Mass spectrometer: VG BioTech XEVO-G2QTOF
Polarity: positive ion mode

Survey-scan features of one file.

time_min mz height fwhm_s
12.79 112.519 3.0e3 2
12.79 113.017 2.7e3 2
12.79 175.120 2.0e3 1
12.79 289.891 1.3e3 1
12.79 306.894 1.1e3 2
12.79 130.050 1.1e3 2
12.79 181.989 8.7e2 1
12.79 109.522 8.5e2 1
12.79 223.990 4.6e3 3
12.80 182.963 4.2e3 3
12.80 156.992 9.0e2 2
12.80 113.963 6.7e2 1
12.80 195.994 1.2e3 4
12.80 154.966 1.0e3 1
12.80 137.964 6.9e2 2
12.80 300.898 1.2e3 2
12.80 153.959 9.9e2 2
12.80 224.991 8.9e2 3
12.80 178.991 8.5e2 1
12.80 299.892 1.6e3 2
12.80 148.971 7.8e2 2
12.80 271.895 7.3e2 2
12.80 270.889 8.7e2 3
12.80 137.966 7.1e2 1
12.81 131.535 7.2e2 1
12.81 186.957 6.2e3 7
12.81 303.886 1.5e3 3
12.81 169.978 1.3e3 9
12.81 306.897 6.8e2 1
12.81 149.988 6.7e2 2
12.81 154.968 1.0e3 2
12.81 299.899 8.7e2 1
12.81 144.981 6.7e2 1
12.82 144.986 7.2e2 1
12.82 153.983 8.6e2 4
12.82 224.994 7.3e2 3
12.83 149.957 9.8e2 1
12.83 142.962 7.0e2 3
12.84 180.992 7.1e2 3
12.84 147.971 2.8e3 12
12.84 275.892 7.2e2 4
12.85 159.966 1.5e3 4
12.85 137.988 1.5e3 10
12.85 183.989 8.5e2 7
12.86 328.894 7.1e2 2
12.86 300.895 1.2e3 0
12.86 128.951 1.4e3 8
12.86 200.997 9.0e2 2
12.87 158.962 1.3e4 15
12.87 156.967 1.1e3 9
12.87 171.994 1.6e3 11
12.88 199.988 1.8e3 5
12.88 300.899 1.1e3 1
12.88 172.957 1.7e3 2
12.88 299.888 6.8e2 1
12.89 110.521 2.3e3 10
12.89 199.978 5.6e3 1
12.89 130.967 3.6e3 14
12.90 275.891 1.1e3 3
12.90 275.888 1.2e3 2
12.91 195.995 7.1e2 3
12.91 110.020 1.5e4 13
12.91 126.972 9.9e2 7
12.92 182.986 8.5e3 13
12.92 180.990 6.9e2 4
12.93 154.991 3.7e3 13
12.93 109.023 1.2e3 9
12.94 159.967 1.5e3 9
12.94 141.959 9.4e3 20
12.94 200.999 8.3e2 1
12.94 113.964 4.3e3 15
12.94 258.888 1.6e3 6
12.94 139.964 7.4e2 3
12.95 183.988 7.8e2 4
12.95 200.996 7.1e2 1
12.95 287.891 1.5e3 6
12.95 128.952 1.0e3 1
12.96 142.961 8.5e2 6
12.96 154.969 7.0e2 1
12.97 156.965 7.2e2 1
13.00 110.525 1.1e3 1
13.02 199.986 7.5e2 1
13.03 156.967 6.7e2 7
13.03 159.962 7.1e2 1
13.29 128.951 6.9e2 3
13.48 159.969 1.3e3 26
13.51 182.987 8.1e2 2
13.53 186.955 6.9e2 1
13.54 186.957 7.8e2 5
13.98 135.946 6.8e2 5
14.18 135.945 6.6e2 3
14.27 159.966 7.0e2 1
14.33 186.956 7.4e2 4
14.33 135.945 6.8e2 6
14.37 135.945 6.8e2 5
14.68 186.956 7.6e2 4
14.76 186.955 7.9e2 1
14.83 186.956 6.8e2 8
14.84 159.968 6.7e2 3
